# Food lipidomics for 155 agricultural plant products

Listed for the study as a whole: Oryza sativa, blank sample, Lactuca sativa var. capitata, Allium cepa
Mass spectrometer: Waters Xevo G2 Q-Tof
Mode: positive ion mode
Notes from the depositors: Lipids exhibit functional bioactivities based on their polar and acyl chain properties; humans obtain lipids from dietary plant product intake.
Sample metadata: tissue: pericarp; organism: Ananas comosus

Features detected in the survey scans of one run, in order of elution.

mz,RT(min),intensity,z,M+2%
878.790,8.55,9.3e2,-,-
962.815,8.55,5.7e2,-,-
897.739,8.55,4.1e2,-,-
392.291,8.55,4.1e2,-,-
1005.895,8.55,4.1e2,-,-
967.839,8.55,3.8e2,-,-
1004.877,8.56,7.7e2,-,-
905.815,8.56,6.6e2,-,-
895.721,8.56,6.3e2,-,-
990.860,8.58,1.4e3,-,-
190.959,8.58,1.1e3,-,-
392.281,8.58,4.8e2,-,-
688.487,8.58,4.3e2,-,-
391.289,8.59,1.2e3,-,-
912.792,8.59,1.2e3,-,-
930.831,8.59,7.2e2,-,-
872.576,8.59,4.3e2,-,-
149.024,8.61,9.4e2,-,-
913.811,8.61,7.7e2,-,-
906.756,8.62,1.6e3,-,-
836.757,8.62,1.5e3,1,-
387.400,8.62,8.7e2,-,-
921.734,8.62,7.7e2,1,-
714.508,8.62,5.8e2,-,-
971.834,8.64,9.0e2,-,-
871.563,8.64,5.9e2,-,-
691.521,8.64,3.8e2,-,-
273.259,8.65,1.5e3,1,-
914.805,8.65,1.4e3,-,-
1016.891,8.65,1.0e3,-,-
824.758,8.65,8.8e2,-,-
290.283,8.65,8.0e2,-,-
167.037,8.65,4.1e2,-,-
986.880,8.65,3.7e2,-,-
700.668,8.66,7.0e2,-,-
848.751,8.66,6.4e2,-,-
217.196,8.66,6.2e2,-,-
749.511,8.66,5.2e2,-,-
750.704,8.66,5.1e2,-,-
1031.900,8.66,4.9e2,-,-
974.833,8.66,4.7e2,-,-
710.678,8.67,1.2e3,-,-
139.124,8.67,4.2e2,-,-
301.211,8.67,4.1e2,-,-
750.714,8.68,8.0e2,-,-
907.760,8.68,4.7e2,-,-
957.829,8.69,5.5e2,-,-
199.170,8.69,4.1e2,-,-
677.507,8.69,4.0e2,-,-
900.663,8.69,3.8e2,-,-
1016.877,8.70,1.3e3,-,-
169.127,8.70,7.9e2,-,-
718.539,8.70,5.2e2,-,-
190.965,8.70,4.8e2,-,-
810.765,8.70,4.7e2,-,-
967.836,8.71,1.6e3,1,-
994.872,8.71,7.6e2,-,-
155.121,8.71,7.2e2,-,-
958.837,8.71,6.6e2,-,-
409.385,8.71,4.6e2,-,-
782.713,8.71,4.5e2,-,-
871.573,8.72,7.8e2,-,-
690.516,8.72,4.3e2,-,-
954.851,8.73,1.4e3,-,-
904.818,8.73,9.5e2,-,-
692.518,8.73,5.8e2,-,-
837.747,8.75,4.2e2,-,-
993.883,8.75,9.1e2,-,-
995.881,8.75,7.5e2,-,-
955.852,8.75,5.3e2,-,-
171.153,8.75,4.2e2,-,-
867.809,8.76,7.3e2,-,-
128.106,8.76,4.7e2,-,-
867.734,8.76,3.7e2,-,-
129.106,8.76,7.0e2,-,-
969.824,8.76,6.7e2,-,-
964.785,8.76,5.4e2,-,-
167.035,8.76,4.0e2,-,-
871.571,8.77,8.2e2,1,-
893.730,8.77,4.9e2,-,-
279.159,8.77,4.7e2,-,-
931.798,8.77,4.0e2,-,-
929.828,8.78,1.6e3,1,-
865.792,8.78,1.3e3,-,-
301.218,8.78,6.5e2,-,-
940.847,8.78,5.8e2,-,-
706.554,8.78,4.0e2,-,-
721.737,8.78,3.8e2,-,-
862.765,8.79,1.1e3,-,-
1021.818,8.79,6.1e2,-,-
1277.324,8.79,4.7e2,1,-
866.733,8.79,3.9e2,-,-
829.720,8.79,7.7e2,-,-
993.865,8.79,6.8e2,-,-
1276.346,8.79,6.0e2,-,-
943.857,8.79,4.2e2,-,-
994.888,8.80,8.6e2,-,-
893.798,8.80,4.8e2,-,-
995.911,8.80,4.7e2,-,-
427.383,8.80,4.4e2,-,-
865.815,8.81,1.0e3,-,-
894.809,8.81,4.8e2,-,-
206.153,8.81,3.9e2,-,-
207.156,8.81,3.9e2,-,-
967.848,8.82,1.5e3,-,-
879.844,8.82,1.3e3,-,-
957.809,8.82,1.1e3,-,-
969.855,8.82,9.9e2,1,-
427.367,8.82,7.2e2,-,-
1278.365,8.82,4.7e2,-,-
1279.357,8.83,6.5e2,-,-
966.867,8.84,1.3e3,-,-
980.871,8.84,1.1e3,-,-
171.150,8.84,5.2e2,-,-
155.121,8.84,3.7e2,-,-
893.837,8.85,1.4e3,-,-
855.736,8.85,1.2e3,1,-
958.803,8.85,9.4e2,-,-
955.827,8.85,6.1e2,-,-
199.168,8.85,5.6e2,-,-
129.102,8.85,4.9e2,-,-
948.736,8.85,4.0e2,-,-
920.825,8.86,1.3e3,1,-
170.131,8.86,1.0e3,-,-
940.829,8.87,8.0e2,-,-
872.565,8.87,6.9e2,-,-
964.825,8.87,6.4e2,1,-
864.806,8.87,5.8e2,-,-
1218.400,8.87,4.1e2,-,-
301.213,8.87,3.9e2,-,-
188.959,8.88,8.5e2,-,-
1006.911,8.88,6.9e2,-,-
921.856,8.88,4.6e2,-,-
1211.037,8.88,4.1e2,-,-
1217.370,8.88,3.8e2,-,-
934.850,8.88,3.7e2,-,-
993.881,8.90,1.2e3,-,-
947.837,8.90,1.0e3,-,-
890.812,8.91,1.1e3,-,-
169.135,8.91,1.0e3,-,-
1209.039,8.91,7.3e2,-,-
906.839,8.91,7.2e2,-,-
688.487,8.91,4.7e2,-,-
273.258,8.91,4.6e2,-,-
956.853,8.91,4.5e2,-,-
946.847,8.92,1.5e3,-,-
992.887,8.92,1.1e3,-,-
839.766,8.92,7.3e2,-,-
932.835,8.92,4.7e2,-,-
672.667,8.93,1.5e3,1,-
129.105,8.93,6.6e2,-,-
897.729,8.94,8.0e2,-,-
169.132,8.96,9.8e2,-,-
916.835,8.96,9.0e2,-,-
919.783,8.96,4.7e2,-,-
972.856,8.98,8.9e2,1,-
1018.888,8.98,7.6e2,1,-
125.108,8.98,5.5e2,-,-
958.835,8.98,5.2e2,-,-
872.582,8.98,4.5e2,-,-
840.764,8.99,8.0e2,-,-
810.784,8.99,4.8e2,-,-
1033.924,8.99,4.1e2,-,-
128.108,9.00,4.4e2,-,-
838.781,9.01,1.2e3,1,-
1019.911,9.01,6.2e2,-,-
972.863,9.02,5.5e2,-,-
923.747,9.03,7.2e2,-,-
392.290,9.03,6.9e2,-,-
930.842,9.04,1.4e3,-,-
680.623,9.04,1.1e3,-,-
691.491,9.05,5.4e2,-,-
139.118,9.06,7.3e2,-,-
871.569,9.06,7.2e2,-,-
969.840,9.06,6.9e2,-,-
395.369,9.06,4.3e2,-,-
930.829,9.06,1.4e3,1,-
681.633,9.06,5.1e2,-,-
824.751,9.06,4.6e2,-,-
183.152,9.06,4.2e2,-,-
842.778,9.07,5.5e2,-,-
907.771,9.07,5.1e2,-,-
843.764,9.07,5.8e2,-,-
850.773,9.07,5.2e2,-,-
980.888,9.07,4.7e2,-,-
852.806,9.08,5.7e2,1,-
739.707,9.08,4.0e2,-,-
970.878,9.08,7.1e2,-,-
692.525,9.08,6.3e2,-,-
409.377,9.08,5.3e2,-,-
972.849,9.08,5.1e2,-,-
738.702,9.08,5.0e2,-,-
691.511,9.08,4.2e2,-,-
738.713,9.09,5.5e2,-,-
170.128,9.09,1.7e3,-,-
981.885,9.09,7.0e2,1,-
714.509,9.09,5.2e2,-,-
398.391,9.09,5.1e2,-,-
129.103,9.09,5.0e2,-,-
843.786,9.09,5.0e2,-,-
681.651,9.09,4.9e2,-,-
450.354,9.09,4.0e2,-,-
690.503,9.09,7.3e2,-,-
981.875,9.09,5.9e2,-,-
734.683,9.09,5.3e2,-,-
878.823,9.09,4.9e2,-,-
718.536,9.10,6.8e2,-,-
190.947,9.10,4.4e2,-,-
850.788,9.10,4.2e2,-,-
207.159,9.11,3.7e2,-,-
170.129,9.11,1.1e3,-,-
892.835,9.11,5.6e2,-,-
933.847,9.11,4.9e2,-,-
695.456,9.11,4.1e2,-,-
871.571,9.12,8.2e2,-,-
853.796,9.12,3.7e2,-,-
338.345,9.12,5.6e2,-,-
301.216,9.12,4.7e2,-,-
1018.289,9.12,4.3e2,-,-
301.221,9.13,4.3e2,-,-
397.384,9.13,4.2e2,-,-
969.854,9.13,1.6e3,-,-
409.386,9.13,6.5e2,-,-
171.140,9.13,5.4e2,-,-
986.837,9.13,4.4e2,-,-
876.804,9.13,4.0e2,-,-
891.822,9.13,1.4e3,-,-
982.902,9.13,3.8e2,-,-
706.556,9.14,7.7e2,-,-
409.379,9.14,5.6e2,-,-
167.037,9.14,4.7e2,-,-
706.656,9.14,4.4e2,-,-
392.282,9.14,5.9e2,-,-
865.789,9.14,5.0e2,-,-
932.852,9.14,4.7e2,-,-
111.092,9.15,9.7e2,-,-
971.874,9.15,9.6e2,1,-
151.123,9.15,5.4e2,-,-
188.958,9.15,9.8e2,-,-
519.288,9.15,4.6e2,-,-
688.500,9.15,3.8e2,-,-
934.792,9.15,3.6e2,-,-
1352.359,9.16,5.4e2,-,-
692.641,9.16,6.2e2,-,-
691.502,9.16,4.8e2,-,-
392.292,9.16,4.0e2,-,-
716.520,9.16,3.9e2,-,-
114.093,9.16,3.8e2,-,-
983.886,9.16,3.8e2,-,-
981.883,9.16,1.1e3,-,-
916.834,9.16,6.1e2,-,-
167.034,9.16,5.4e2,-,-
169.133,9.17,8.8e2,-,-
687.681,9.17,6.9e2,-,-
149.028,9.17,6.8e2,-,-
1022.917,9.17,5.0e2,-,-
151.118,9.17,6.9e2,-,-
969.841,9.18,7.7e2,-,-
971.870,9.18,6.9e2,-,-
982.895,9.18,6.0e2,-,-
954.847,9.18,4.7e2,-,-
1352.374,9.18,6.7e2,1,-
931.852,9.19,1.3e3,-,-
686.677,9.19,1.3e3,-,-
687.690,9.19,5.6e2,-,-
872.563,9.19,3.9e2,-,-
170.130,9.20,1.5e3,1,-
906.873,9.20,6.2e2,-,-
301.218,9.20,5.2e2,-,-
891.820,9.20,1.5e3,-,-
149.024,9.20,1.3e3,-,-
738.717,9.20,9.2e2,-,-
907.894,9.20,5.8e2,-,-
876.701,9.20,5.5e2,-,-
129.106,9.20,4.8e2,-,-
1354.368,9.20,4.2e2,-,-
852.810,9.20,7.2e2,-,-
982.883,9.20,5.1e2,-,-
932.878,9.20,4.9e2,-,-
985.844,9.20,3.9e2,-,-
736.740,9.20,3.9e2,-,-
722.671,9.20,3.7e2,-,-
902.807,9.21,9.9e2,-,-
338.343,9.21,3.8e2,-,-
972.855,9.21,3.8e2,-,-
171.150,9.21,6.5e2,-,-
892.837,9.21,5.3e2,-,-
906.887,9.22,8.5e2,-,-
690.493,9.22,5.6e2,-,-
392.289,9.22,5.6e2,-,-
114.093,9.22,3.7e2,-,-
706.555,9.22,3.7e2,-,-
147.932,9.22,1.6e3,-,-
970.854,9.22,8.7e2,-,-
151.125,9.22,7.6e2,-,-
824.788,9.22,4.9e2,-,-
450.347,9.22,3.8e2,-,-
891.807,9.23,7.9e2,-,-
1022.903,9.23,5.9e2,-,-
251.189,9.23,4.1e2,-,-
982.906,9.23,3.8e2,-,-
129.103,9.23,6.3e2,-,-
128.106,9.23,3.9e2,-,-
188.954,9.24,6.9e2,-,-
695.642,9.24,6.3e2,-,-
722.692,9.24,4.1e2,-,-
906.863,9.24,8.2e2,-,-
854.810,9.24,5.4e2,-,-
1290.388,9.24,4.5e2,-,-
850.768,9.24,4.4e2,-,-
183.148,9.24,7.2e2,-,-
917.791,9.24,4.2e2,-,-
890.805,9.25,7.9e2,-,-
397.389,9.25,3.9e2,-,-
722.680,9.25,5.0e2,-,-
691.505,9.25,3.9e2,-,-
1279.091,9.26,1.5e3,1,-
694.646,9.26,1.3e3,-,-
681.634,9.26,1.2e3,-,-
906.842,9.26,7.6e2,-,-
985.825,9.26,6.9e2,-,-
876.693,9.26,6.6e2,-,-
384.363,9.26,6.0e2,-,-
1291.395,9.26,5.9e2,-,-
893.823,9.26,8.6e2,1,-
854.789,9.26,8.3e2,-,-
895.752,9.26,5.4e2,1,-
830.763,9.26,5.1e2,-,-
1242.007,9.27,1.0e3,1,35
692.616,9.27,4.8e2,-,-
1278.076,9.27,1.2e3,-,-
894.776,9.27,1.0e3,-,-
871.566,9.27,6.2e2,-,-
895.766,9.28,9.1e2,-,-
917.818,9.28,7.9e2,-,-
111.094,9.28,7.1e2,-,-
853.803,9.28,1.5e3,-,-
114.088,9.28,4.0e2,-,-
895.783,9.28,1.1e3,1,-
982.868,9.28,6.4e2,-,-
155.118,9.28,5.8e2,-,-
994.893,9.28,4.8e2,1,-
207.156,9.28,4.8e2,-,-
706.638,9.28,4.4e2,-,-
188.961,9.29,7.9e2,-,-
986.857,9.29,5.4e2,-,-
279.161,9.29,4.4e2,-,-
692.637,9.29,4.3e2,-,-
1021.936,9.29,4.2e2,-,-
891.822,9.29,4.2e2,-,-
948.844,9.29,3.9e2,-,-
935.861,9.29,5.5e2,-,-
128.107,9.29,4.0e2,-,-
899.731,9.29,3.7e2,-,-
955.837,9.30,1.1e3,-,-
895.753,9.30,4.8e2,-,-
167.036,9.30,4.4e2,-,-
872.582,9.30,3.7e2,-,-
935.802,9.30,3.6e2,1,-
893.840,9.31,6.4e2,-,-
956.864,9.31,6.0e2,-,-
1278.063,9.31,5.8e2,-,-
1009.889,9.31,4.4e2,-,-
151.121,9.31,3.8e2,-,-
395.368,9.32,4.4e2,-,-
139.123,9.32,4.4e2,-,-
199.172,9.32,3.7e2,-,-
190.956,9.32,1.1e3,-,-
409.384,9.32,4.6e2,-,-
954.842,9.33,1.2e3,-,-
921.867,9.33,7.8e2,-,-
883.773,9.33,6.1e2,-,-
923.847,9.33,3.7e2,-,-
881.826,9.33,3.6e2,-,-
980.884,9.33,8.5e2,-,-
842.784,9.33,6.6e2,-,-
692.522,9.33,4.4e2,-,-
946.884,9.34,8.1e2,-,-
994.892,9.34,3.8e2,-,-
918.848,9.34,7.0e2,-,-
706.650,9.34,5.4e2,-,-
720.660,9.34,4.5e2,-,-
919.842,9.34,1.4e3,-,-
842.768,9.34,1.3e3,-,-
947.875,9.34,9.9e2,1,24
909.796,9.34,6.8e2,-,-
824.767,9.34,6.3e2,-,-
199.167,9.34,3.7e2,-,-
427.377,9.35,6.8e2,-,-
933.878,9.35,4.5e2,-,-
945.856,9.35,1.6e3,-,-
188.958,9.35,1.0e3,-,-
843.788,9.35,4.5e2,-,-
947.889,9.36,8.3e2,-,-
716.517,9.36,4.7e2,-,-
183.151,9.37,5.4e2,-,-
974.882,9.37,4.1e2,-,-
946.867,9.38,1.6e3,-,-
722.670,9.38,4.4e2,-,-
942.865,9.38,4.1e2,-,-
